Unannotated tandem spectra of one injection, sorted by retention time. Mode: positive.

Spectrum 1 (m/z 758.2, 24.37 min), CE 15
#	peak_mz	rel. int.
1	281.0	999
2	341.0	573
3	282.0	310
4	355.1	251
5	221.1	243
6	415.0	228
7	758.2	207
8	504.1	199
9	342.0	192
10	207.0	187
11	147.1	185
12	327.0	179
13	343.0	166
14	429.1	155
15	416.0	112
16	356.1	85
17	503.1	83
18	430.1	80
19	283.0	77
20	148.1	73
21	208.0	69
22	328.0	69
23	325.0	68
24	431.1	65
25	73.0	65
26	267.0	56
27	503.1	54
28	149.1	47

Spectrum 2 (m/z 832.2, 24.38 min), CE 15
#	peak_mz	rel. int.
1	355.1	999
2	221.1	671
3	281.0	652
4	267.0	284
5	341.0	271
6	356.1	207
7	147.1	199
8	832.2	177
9	282.0	174
10	283.0	142
11	357.1	141
12	415.0	124
13	429.1	122
14	416.0	121
15	832.2	119
16	503.1	116
17	111.2	114
18	605.4	100
19	207.0	99
20	751.5	96
21	73.0	92
22	124.0	92
23	294.7	87
24	426.7	85
25	749.8	84
26	209.0	82
27	789.1	82
28	67.7	79

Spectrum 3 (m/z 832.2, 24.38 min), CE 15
#	peak_mz	rel. int.
1	355.1	999
2	281.0	565
3	221.1	539
4	356.1	407
5	341.0	371
6	207.0	248
7	282.0	231
8	147.1	228
9	267.0	222
10	357.1	150
11	73.0	131
12	327.0	127
13	415.0	127
14	832.2	126
15	208.0	122
16	832.2	122
17	283.0	109
18	409.2	87
19	429.1	80
20	559.7	75
21	401.0	73
22	586.4	71
23	504.1	70
24	279.5	69
25	113.9	67
26	415.7	61
27	430.1	61
28	268.0	60

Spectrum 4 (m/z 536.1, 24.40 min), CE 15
#	peak_mz	rel. int.
1	281.0	999
2	282.0	433
3	327.0	309
4	283.0	206
5	283.0	186
6	265.9	152
7	221.1	138
8	415.0	128
9	147.1	126
10	92.9	116
11	365.5	114
12	149.0	109
13	381.5	105
14	265.0	103
15	341.0	100
16	519.6	99
17	148.1	96
18	101.2	93
19	132.6	93
20	110.7	91
21	425.9	89
22	73.0	88
23	281.0	88
24	366.0	88
25	69.5	86
26	148.1	83
27	80.1	78
28	274.7	77

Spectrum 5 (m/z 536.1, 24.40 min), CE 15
#	peak_mz	rel. int.
1	281.0	999
2	147.1	605
3	327.0	373
4	282.0	177
5	417.0	140
6	249.0	134
7	283.0	132
8	341.0	128
9	328.0	102
10	504.1	102
11	221.1	96
12	299.1	96
13	463.7	83
14	207.0	82
15	148.1	81
16	415.0	80
17	282.1	79
18	181.9	77
19	250.0	77
20	149.1	69
21	267.0	66
22	342.0	64
23	300.0	62
24	503.1	62
25	73.0	62
26	229.1	61
27	237.1	53
28	502.4	50

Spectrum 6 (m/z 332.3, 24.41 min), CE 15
#	peak_mz	rel. int.
1	332.3	999
2	240.3	430
3	91.1	275
4	241.3	68
5	261.1	47
6	219.0	42
7	172.7	40
8	138.9	39
9	92.1	37
10	64.0	35
11	123.0	34
12	208.0	32
13	308.6	29
14	52.7	28
15	305.7	28
16	167.9	27
17	250.5	26
18	241.1	26
19	251.5	25
20	161.2	24
21	145.0	23
22	328.2	22
23	234.9	22
24	155.5	22
25	63.6	21
26	76.5	21
27	290.9	21
28	65.2	20

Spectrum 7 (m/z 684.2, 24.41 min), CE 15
#	peak_mz	rel. int.
1	341.0	999
2	429.1	535
3	221.1	480
4	430.1	352
5	207.0	336
6	343.0	332
7	267.0	287
8	147.1	268
9	355.1	251
10	342.0	247
11	325.0	189
12	281.0	182
13	431.1	150
14	222.1	149
15	684.2	145
16	282.0	138
17	401.0	138
18	73.0	115
19	356.1	83
20	432.1	79
21	268.0	74
22	505.5	73
23	403.0	67
24	283.0	59
25	401.0	57
26	355.1	56
27	684.2	54
28	326.0	53

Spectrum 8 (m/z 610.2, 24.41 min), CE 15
#	peak_mz	rel. int.
1	355.1	999
2	267.0	620
3	281.0	467
4	221.1	369
5	356.1	256
6	357.1	217
7	147.1	202
8	401.0	180
9	269.0	158
10	282.0	125
11	402.0	107
12	268.0	97
13	610.2	93
14	327.0	86
15	222.1	79
16	73.0	77
17	403.0	64
18	595.6	53
19	358.1	50
20	283.0	47
21	384.9	44
22	266.0	36
23	610.2	35
24	407.6	34
25	489.0	34
26	268.0	33
27	282.1	31
28	285.0	30

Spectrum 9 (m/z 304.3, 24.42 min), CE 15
#	peak_mz	rel. int.
1	212.2	999
2	304.3	513
3	304.3	450
4	91.1	291
5	260.2	138
6	198.7	131
7	304.3	131
8	213.2	125
9	123.0	118
10	202.8	99
11	171.6	93
12	82.1	86
13	121.6	83
14	129.4	80
15	217.5	74
16	165.1	67
17	188.7	64
18	218.6	64
19	129.3	61
20	291.2	61
21	91.6	56
22	167.1	51
23	181.7	51
24	249.0	51

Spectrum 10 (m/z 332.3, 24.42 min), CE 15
#	peak_mz	rel. int.
1	332.3	999
2	240.3	530
3	91.1	218
4	241.3	149
5	138.9	83
6	261.1	36
7	219.0	35
8	154.7	31
9	216.3	29
10	159.0	24
11	191.0	23
12	92.1	17
13	240.8	17
14	120.9	17
15	173.1	16
16	195.0	16
17	175.0	14
18	165.0	13
19	202.6	12
20	330.1	12
21	219.0	12
22	58.1	12
23	209.0	12
24	78.9	11
25	157.0	10
26	174.0	10
27	158.0	9
28	145.0	9

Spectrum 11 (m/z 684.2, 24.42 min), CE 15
#	peak_mz	rel. int.
1	341.0	999
2	429.1	608
3	221.1	515
4	207.0	391
5	684.2	360
6	267.0	342
7	355.1	331
8	147.1	282
9	342.0	273
10	325.0	238
11	73.0	206
12	430.1	160
13	431.1	142
14	281.0	137
15	356.1	133
16	222.1	131
17	401.0	128
18	343.0	97
19	401.0	78
20	282.0	74
21	357.1	74
22	326.0	72
23	223.1	65
24	384.9	65
25	268.0	54
26	269.0	52
27	283.0	50
28	402.0	47

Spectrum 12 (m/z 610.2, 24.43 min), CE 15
#	peak_mz	rel. int.
1	355.1	999
2	267.0	517
3	281.0	491
4	221.1	433
5	356.1	375
6	268.0	217
7	357.1	214
8	401.0	163
9	207.0	140
10	327.0	138
11	610.2	135
12	147.1	118
13	282.0	106
14	283.0	106
15	269.0	101
16	403.0	74
17	73.0	56
18	328.0	50
19	222.1	47
20	415.0	47
21	364.9	46
22	265.0	45
23	589.5	41
24	285.0	41
25	401.1	39
26	269.0	39
27	223.1	39
28	251.0	38

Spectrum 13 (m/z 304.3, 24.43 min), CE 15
#	peak_mz	rel. int.
1	304.3	999
2	212.2	467
3	91.1	452
4	175.0	88
5	213.2	80
6	58.8	58
7	218.9	58
8	58.1	46
9	141.0	44
10	176.2	44
11	157.0	41
12	205.1	41
13	208.7	41
14	277.2	41

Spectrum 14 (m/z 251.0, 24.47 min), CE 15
#	peak_mz	rel. int.
1	213.8	999
2	208.6	958
3	170.7	835
4	128.8	827
5	71.4	778
6	78.9	770
7	53.2	696
8	145.8	639
9	72.6	631
10	56.6	606
11	207.1	590
12	228.0	565
13	53.9	540
14	69.5	522
15	251.2	500
16	68.9	491
17	218.6	480
18	88.4	467
19	110.8	467
20	64.1	459
21	206.4	459
22	89.2	450
23	166.9	450
24	127.3	442
25	217.3	442
26	77.4	434
27	150.1	426
28	53.1	408

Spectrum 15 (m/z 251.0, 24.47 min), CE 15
#	peak_mz	rel. int.
1	105.6	999
2	226.4	538
3	169.0	461
4	191.0	446
5	139.8	412
6	71.7	410
7	139.2	400
8	61.8	381
9	57.5	378
10	50.1	338
11	81.0	320
12	237.2	277
13	187.9	276
14	180.1	261
15	191.4	261
16	211.9	246
17	226.6	246
18	63.9	231
19	150.2	231
20	165.0	231
21	52.6	215
22	81.0	215
23	219.0	215

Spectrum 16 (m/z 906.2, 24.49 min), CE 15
#	peak_mz	rel. int.
1	341.0	999
2	355.1	998
3	281.0	506
4	429.1	483
5	221.1	446
6	906.2	345
7	207.0	278
8	267.0	263
9	342.0	202
10	356.1	201
11	281.0	174
12	281.0	174
13	526.1	166
14	222.1	165
15	199.2	159
16	739.1	146
17	122.3	144
18	811.8	144
19	343.0	142
20	802.2	133
21	147.1	132
22	196.3	126
23	375.1	124
24	401.0	120
25	323.0	119
26	59.9	116
27	462.9	113
28	680.4	113

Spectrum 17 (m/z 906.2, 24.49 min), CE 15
#	peak_mz	rel. int.
1	429.1	999
2	355.1	893
3	221.1	857
4	341.0	729
5	356.1	695
6	281.0	680
7	906.2	629
8	431.1	574
9	757.2	516
10	282.0	445
11	207.0	431
12	401.0	368
13	342.0	310
14	776.2	280
15	147.1	270
16	343.0	260
17	357.1	253
18	222.1	218
19	342.0	203
20	327.0	202
21	431.1	193
22	489.0	190
23	281.1	190
24	267.0	183
25	656.9	183
26	430.1	180
27	541.6	180
28	403.0	176

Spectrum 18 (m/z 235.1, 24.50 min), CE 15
#	peak_mz	rel. int.
1	187.4	999
2	219.3	430
3	233.6	384
4	222.7	380
5	88.5	373
6	73.4	334
7	175.9	331
8	147.7	327
9	87.6	302
10	97.6	302
11	170.5	291
12	182.6	277
13	167.5	274
14	115.7	256
15	107.7	252
16	53.9	249
17	86.2	249
18	86.9	227
19	55.9	220
20	82.9	220
21	130.0	220
22	76.1	206
23	123.0	206
24	180.0	203
25	74.0	181
26	150.1	174
27	202.8	174
28	216.0	174

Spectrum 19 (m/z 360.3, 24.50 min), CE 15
#	peak_mz	rel. int.
1	360.4	999
2	268.3	521
3	91.1	194
4	269.3	154
5	92.1	80
6	258.2	72
7	269.8	69
8	270.3	56
9	153.1	50
10	268.3	48
11	358.6	42
12	58.1	41
13	298.5	37
14	196.9	36
15	280.0	34
16	332.2	33
17	182.2	29
18	142.7	24
19	267.3	24
20	106.8	20
21	352.8	20
22	360.3	20
23	264.3	19

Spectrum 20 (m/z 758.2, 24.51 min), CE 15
#	peak_mz	rel. int.
1	281.0	999
2	341.0	340
3	207.0	308
4	758.2	295
5	355.1	226
6	282.0	221
7	221.1	186
8	147.1	151
9	343.0	146
10	503.1	143
11	429.1	139
12	327.0	121
13	73.0	96
14	415.0	84
15	415.0	79
16	416.0	77
17	222.1	77
18	342.0	62
19	267.0	58
20	283.0	57
21	265.0	53
22	758.2	53
23	267.0	52
24	430.1	47
25	356.1	43
26	417.0	41
27	385.6	39
28	224.1	39

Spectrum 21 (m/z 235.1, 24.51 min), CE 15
#	peak_mz	rel. int.
1	235.1	999
2	138.9	802
3	117.1	535
4	195.0	408
5	113.1	310
6	133.1	281
7	87.0	253
8	191.0	225
9	85.7	211
10	161.0	197

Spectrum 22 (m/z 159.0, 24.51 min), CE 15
#	peak_mz	rel. int.
1	117.0	999
2	113.0	960
3	101.0	922

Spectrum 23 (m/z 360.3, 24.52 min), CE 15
#	peak_mz	rel. int.
1	360.3	999
2	268.3	282
3	91.1	147
4	269.3	82
5	316.1	70
6	312.2	45
7	259.1	44
8	279.1	36
9	357.0	28
10	58.1	27
11	272.1	26
12	65.5	24
13	183.0	23
14	61.1	22
15	249.9	22
16	252.3	20
17	269.3	19
18	270.3	18
19	258.8	16
20	236.6	15
21	360.2	14

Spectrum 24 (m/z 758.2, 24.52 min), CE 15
#	peak_mz	rel. int.
1	281.0	999
2	341.0	507
3	282.0	292
4	221.1	245
5	429.1	243
6	147.1	241
7	283.0	235
8	355.1	230
9	207.0	221
10	758.2	177
11	415.0	174
12	503.1	135
13	356.1	109
14	327.0	105
15	343.0	86
16	342.0	84
17	73.0	74
18	504.1	59
19	416.0	55
20	344.0	54
21	208.0	53
22	328.0	52
23	267.0	52
24	697.7	43
25	222.1	40
26	223.1	40
27	299.1	40
28	415.0	38

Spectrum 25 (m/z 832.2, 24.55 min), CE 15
#	peak_mz	rel. int.
1	355.1	999
2	281.0	490
3	341.0	294
4	221.1	284
5	356.1	279
6	357.1	256
7	342.0	191
8	282.0	188
9	267.0	183
10	147.1	139
11	207.0	115
12	267.0	111
13	154.7	86
14	819.4	77
15	327.0	68
16	183.4	64
17	721.9	64
18	832.2	62
19	222.1	61
20	415.0	61
21	415.1	58
22	832.2	57
23	431.1	57
24	757.6	57
25	525.0	55
26	562.1	55
27	741.4	55
28	677.7	54

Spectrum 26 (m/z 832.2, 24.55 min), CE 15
#	peak_mz	rel. int.
1	355.1	999
2	281.0	731
3	221.1	474
4	356.1	389
5	341.0	285
6	355.1	269
7	267.0	222
8	832.2	187
9	401.0	155
10	327.0	151
11	429.1	138
12	357.1	122
13	207.0	121
14	832.2	121
15	503.1	114
16	73.0	96
17	282.0	95
18	281.0	88
19	147.1	87
20	577.1	86
21	694.5	79
22	268.0	76
23	343.0	71
24	308.4	71
25	705.9	71
26	427.8	69
27	369.6	68
28	536.3	68

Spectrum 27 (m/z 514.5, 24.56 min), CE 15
#	peak_mz	rel. int.
1	514.5	999
2	422.5	827
3	259.9	351
4	423.5	325
5	240.3	310
6	208.2	295
7	148.5	287
8	80.5	249
9	231.9	243
10	261.1	243
11	422.4	241
12	410.3	238
13	86.5	233
14	226.3	220
15	462.7	213
16	66.3	195
17	240.3	189
18	62.2	189
19	81.4	187
20	291.8	185
21	507.4	185
22	140.2	172
23	344.6	172
24	152.7	169
25	313.4	167
26	502.9	167
27	75.6	164
28	63.8	161

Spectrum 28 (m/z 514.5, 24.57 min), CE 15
#	peak_mz	rel. int.
1	514.5	999
2	422.5	693
3	240.3	287
4	474.4	223
5	219.9	181
6	424.5	144
7	423.5	131
8	422.5	130
9	125.1	128
10	308.2	124
11	217.0	121
12	362.1	116
13	72.6	114
14	462.3	112
15	367.3	102
16	412.5	102
17	111.4	97
18	410.4	95
19	411.1	93
20	420.8	88
21	427.4	88
22	506.8	86
23	333.9	83
24	241.3	82
25	440.0	81
26	72.5	78
27	448.2	78
28	181.1	76

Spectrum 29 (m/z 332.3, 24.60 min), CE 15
#	peak_mz	rel. int.
1	332.3	999
2	240.3	645
3	91.1	295
4	241.3	150
5	138.9	129
6	327.3	55
7	245.1	51
8	320.2	44
9	201.0	44
10	54.0	42
11	261.1	41
12	241.3	40
13	240.3	37
14	74.7	36
15	123.0	36
16	233.3	34
17	82.7	33
18	73.5	33
19	155.7	30
20	269.2	30
21	73.3	30
22	216.8	30
23	289.8	30
24	92.1	29
25	100.1	29
26	65.8	29
27	58.1	28
28	225.0	28

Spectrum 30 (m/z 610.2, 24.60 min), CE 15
#	peak_mz	rel. int.
1	355.1	999
2	281.0	409
3	356.1	403
4	221.1	353
5	267.0	345
6	267.0	344
7	147.1	271
8	401.0	198
9	610.2	190
10	268.0	188
11	222.1	165
12	269.0	143
13	357.0	142
14	73.0	139
15	402.0	125
16	357.1	115
17	327.0	98
18	265.0	82
19	282.0	73
20	207.0	63
21	268.0	62
22	416.0	57
23	282.0	52
24	415.0	51
25	492.0	50
26	416.3	49
27	469.1	49
28	270.0	47

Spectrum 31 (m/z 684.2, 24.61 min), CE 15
#	peak_mz	rel. int.
1	341.0	999
2	355.1	623
3	429.1	499
4	221.1	406
5	207.0	395
6	684.2	335
7	267.0	332
8	430.1	282
9	281.0	280
10	342.0	271
11	431.1	264
12	147.1	261
13	343.0	216
14	73.0	162
15	325.0	152
16	357.1	111
17	208.0	110
18	401.0	90
19	356.1	79
20	268.0	74
21	327.0	68
22	149.0	63
23	415.0	62
24	223.1	61
25	103.5	59
26	282.0	58
27	269.0	57
28	222.1	55

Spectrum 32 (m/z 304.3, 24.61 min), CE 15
#	peak_mz	rel. int.
1	304.3	999
2	91.1	738
3	304.3	527
4	153.0	506
5	133.9	355
6	205.0	251
7	222.2	204
8	151.4	188
9	212.2	131
10	91.1	123
11	77.1	84
12	213.2	84
13	265.0	84
14	212.2	78
15	266.3	78
16	299.3	78
17	291.3	73

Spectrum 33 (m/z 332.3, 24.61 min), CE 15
#	peak_mz	rel. int.
1	332.3	999
2	240.3	564
3	91.1	272
4	241.3	128
5	138.9	88
6	123.0	67
7	157.0	41
8	219.0	36
9	261.0	34
10	139.0	33
11	201.0	28
12	92.1	25
13	240.5	25
14	189.0	22
15	193.0	21
16	177.0	19
17	79.0	19
18	104.9	18
19	275.0	17
20	112.7	16
21	159.0	15
22	301.2	15
23	117.2	15
24	187.3	15
25	65.0	14
26	91.2	14
27	81.1	14
28	158.9	13

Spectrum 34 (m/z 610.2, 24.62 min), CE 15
#	peak_mz	rel. int.
1	355.1	999
2	267.0	632
3	281.0	556
4	357.1	446
5	356.1	385
6	401.0	332
7	221.1	271
8	221.1	210
9	282.0	161
10	147.1	156
11	610.2	146
12	610.1	136
13	222.1	121
14	265.0	93
15	403.0	90
16	222.1	83
17	402.0	83
18	269.0	70
19	283.0	65
20	73.0	57
21	207.0	56
22	415.0	55
23	327.0	50
24	265.0	49
25	384.9	49
26	328.0	49
27	358.1	49
28	266.0	47

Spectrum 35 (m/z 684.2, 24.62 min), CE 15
#	peak_mz	rel. int.
1	341.0	999
2	429.1	423
3	207.0	387
4	355.1	381
5	221.1	360
6	267.0	263
7	342.0	261
8	684.2	238
9	430.1	210
10	401.0	174
11	342.0	146
12	325.0	136
13	281.0	134
14	343.0	125
15	356.1	109
16	73.0	99
17	147.1	98
18	268.0	92
19	147.1	92
20	403.0	72
21	357.1	72
22	222.1	61
23	431.1	52
24	281.0	50
25	431.1	50
26	195.3	50
27	430.1	47
28	475.0	45

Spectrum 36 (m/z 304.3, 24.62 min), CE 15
#	peak_mz	rel. int.
1	91.1	999
2	304.3	959
3	212.2	407
4	213.2	389
5	212.2	215
6	304.3	206
7	138.9	151
8	254.3	121
9	181.0	112
10	268.0	99
11	179.0	91
12	72.8	86
13	65.0	60
14	92.1	60

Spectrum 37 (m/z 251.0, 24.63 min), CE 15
#	peak_mz	rel. int.
1	201.2	999
2	167.4	809
3	65.4	726
4	184.1	726
5	53.0	719
6	93.0	677
7	234.7	677
8	169.3	611
9	53.1	603
10	71.9	586
11	86.7	586
12	197.7	586
13	205.2	586
14	224.1	586
15	61.7	570
16	161.8	553
17	205.2	512
18	62.3	495
19	129.5	495
20	104.3	479
21	141.3	479
22	185.0	479
23	199.9	479
24	58.0	471
25	173.3	462
26	78.4	461
27	241.1	454
28	57.7	446

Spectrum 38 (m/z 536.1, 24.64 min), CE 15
#	peak_mz	rel. int.
1	281.0	999
2	327.0	449
3	147.1	395
4	282.0	232
5	328.0	180
6	207.0	167
7	249.0	166
8	148.1	165
9	415.0	162
10	283.0	148
11	341.0	124
12	73.0	122
13	221.1	117
14	265.0	116
15	356.6	113
16	149.0	107
17	267.0	104
18	416.0	103
19	504.1	97
20	328.0	86
21	299.0	79
22	282.2	78
23	282.0	74
24	251.0	71
25	512.2	67
26	221.1	67
27	519.1	65
28	449.3	59

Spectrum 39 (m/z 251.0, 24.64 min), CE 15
#	peak_mz	rel. int.
1	121.8	999
2	138.9	539
3	157.0	380
4	70.0	225
5	223.8	210
6	230.7	200
7	234.2	200
8	218.9	197
9	138.0	168
10	66.0	160
11	103.0	160
12	195.0	160

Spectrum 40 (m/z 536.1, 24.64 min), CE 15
#	peak_mz	rel. int.
1	281.0	999
2	327.0	271
3	147.1	212
4	147.1	209
5	265.0	185
6	282.0	169
7	207.0	153
8	503.1	135
9	149.0	128
10	283.0	117
11	249.0	76
12	269.7	74
13	151.3	70
14	451.8	62
15	511.6	62
16	415.0	56
17	267.0	50
18	225.1	49
19	325.4	49
20	221.1	46
21	416.0	46
22	342.0	43
23	148.1	42
24	283.0	37
25	131.0	37
26	109.0	36
27	224.1	36
28	226.0	36

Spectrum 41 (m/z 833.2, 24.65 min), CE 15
#	peak_mz	rel. int.
1	281.0	999
2	355.1	962
3	356.1	582
4	357.1	542
5	833.2	510
6	221.1	442
7	282.0	300
8	267.0	281
9	341.0	228
10	283.0	212
11	147.1	199
12	268.0	167
13	594.4	157
14	207.0	151
15	336.1	148
16	133.9	144
17	434.9	136
18	505.1	133
19	415.0	133
20	283.0	131
21	487.4	125
22	788.5	125
23	83.8	123
24	182.0	123
25	500.3	120
26	762.9	120
27	356.1	119
28	322.3	115

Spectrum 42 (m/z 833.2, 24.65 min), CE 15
#	peak_mz	rel. int.
1	355.1	999
2	281.0	651
3	221.1	477
4	356.1	375
5	267.0	294
6	282.0	272
7	833.2	240
8	110.4	162
9	357.1	143
10	341.0	130
11	327.0	117
12	283.0	111
13	147.1	109
14	268.0	105
15	429.1	103
16	810.0	97
17	133.2	81
18	342.0	76
19	430.1	72
20	401.0	69
21	549.5	66
22	343.0	65
23	402.0	59
24	73.1	56
25	283.3	51
26	222.1	50
27	816.3	48
28	269.0	47

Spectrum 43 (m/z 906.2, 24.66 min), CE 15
#	peak_mz	rel. int.
1	355.1	999
2	341.0	989
3	281.0	917
4	429.1	906
5	221.1	730
6	221.1	579
7	342.0	520
8	356.1	392
9	73.0	382
10	906.2	351
11	343.0	344
12	430.1	317
13	871.0	247
14	159.5	227
15	147.1	203
16	92.8	191
17	146.1	186
18	175.4	183
19	592.3	161
20	222.1	160
21	357.1	157
22	207.0	156
23	650.4	153
24	704.3	153
25	900.4	153
26	431.1	153
27	512.1	150
28	294.8	146

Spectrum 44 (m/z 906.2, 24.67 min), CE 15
#	peak_mz	rel. int.
1	355.1	999
2	429.1	528
3	341.0	450
4	221.1	387
5	281.0	366
6	906.2	347
7	341.0	323
8	430.1	272
9	267.0	219
10	267.0	191
11	431.1	181
12	356.1	174
13	221.1	171
14	207.0	162
15	357.1	160
16	906.2	154
17	207.0	130
18	282.0	128
19	147.1	127
20	342.0	121
21	73.0	121
22	222.1	93
23	335.5	90
24	298.8	88
25	381.6	88
26	224.5	86
27	356.1	82
28	824.5	75

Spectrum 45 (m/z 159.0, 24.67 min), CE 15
#	peak_mz	rel. int.
1	146.5	999
2	153.2	934
3	50.8	891
4	127.2	870
5	103.2	784
6	127.6	762
7	91.8	752
8	125.7	741
9	153.2	741
10	86.8	719
11	56.6	709
12	127.8	709
13	67.5	698
14	72.7	665
15	91.8	665
16	110.9	655
17	56.7	634
18	114.4	622
19	143.8	548
20	57.1	526
21	99.0	504
22	129.2	483
23	78.9	473
24	148.1	451
25	88.9	419
26	106.9	419
27	70.0	397
28	89.1	397

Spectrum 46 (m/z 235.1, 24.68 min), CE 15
#	peak_mz	rel. int.
1	235.1	999
2	139.0	449
3	173.4	377
4	100.7	357
5	164.8	255
6	101.7	245
7	211.0	245
8	133.0	235
9	167.1	184
10	129.5	173
11	59.8	167
12	191.0	153

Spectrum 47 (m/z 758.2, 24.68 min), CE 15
#	peak_mz	rel. int.
1	281.0	999
2	341.0	367
3	147.1	283
4	221.1	230
5	282.0	207
6	758.2	203
7	207.0	193
8	415.0	160
9	283.0	147
10	429.1	119
11	355.1	110
12	267.0	94
13	504.1	91
14	222.1	89
15	327.0	85
16	342.0	83
17	503.1	80
18	342.0	78
19	356.1	78
20	505.1	77
21	431.1	70
22	295.1	62
23	401.0	55
24	563.4	52
25	343.0	52
26	430.1	49
27	282.1	47
28	268.0	46

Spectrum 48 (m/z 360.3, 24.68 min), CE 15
#	peak_mz	rel. int.
1	360.4	999
2	268.3	679
3	91.1	158
4	294.8	76
5	84.6	75
6	229.8	68
7	213.1	48
8	91.7	46
9	353.7	39
10	136.1	37
11	269.3	35
12	105.4	33
13	77.0	32
14	287.5	30
15	268.6	29
16	279.2	26
17	321.8	26
18	70.8	23
19	65.0	22
20	246.1	22
21	257.1	22
22	87.9	21
23	181.3	21
24	279.1	21
25	284.4	19

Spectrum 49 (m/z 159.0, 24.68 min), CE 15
#	peak_mz	rel. int.
1	117.0	999
2	101.0	634
3	119.0	480

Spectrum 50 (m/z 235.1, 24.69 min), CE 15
#	peak_mz	rel. int.
1	128.8	999
2	50.8	981
3	131.2	666
4	198.1	561
5	157.0	491
6	131.0	386
7	181.7	386
8	74.5	263
9	133.7	263
10	235.0	245

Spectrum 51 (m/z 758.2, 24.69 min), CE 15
#	peak_mz	rel. int.
1	281.0	999
2	221.1	375
3	282.0	255
4	341.0	237
5	147.1	160
6	503.1	147
7	207.0	144
8	758.2	125
9	342.0	122
10	343.0	103
11	327.0	89
12	415.0	84
13	355.1	84
14	429.1	82
15	209.0	69
16	283.0	66
17	504.1	63
18	401.0	63
19	355.1	61
20	417.0	59
21	267.0	58
22	505.1	56
23	325.0	50
24	73.0	50
25	341.0	48
26	430.1	44
27	758.2	44
28	383.9	36

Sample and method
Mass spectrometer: Waters SYNAPT G2-S
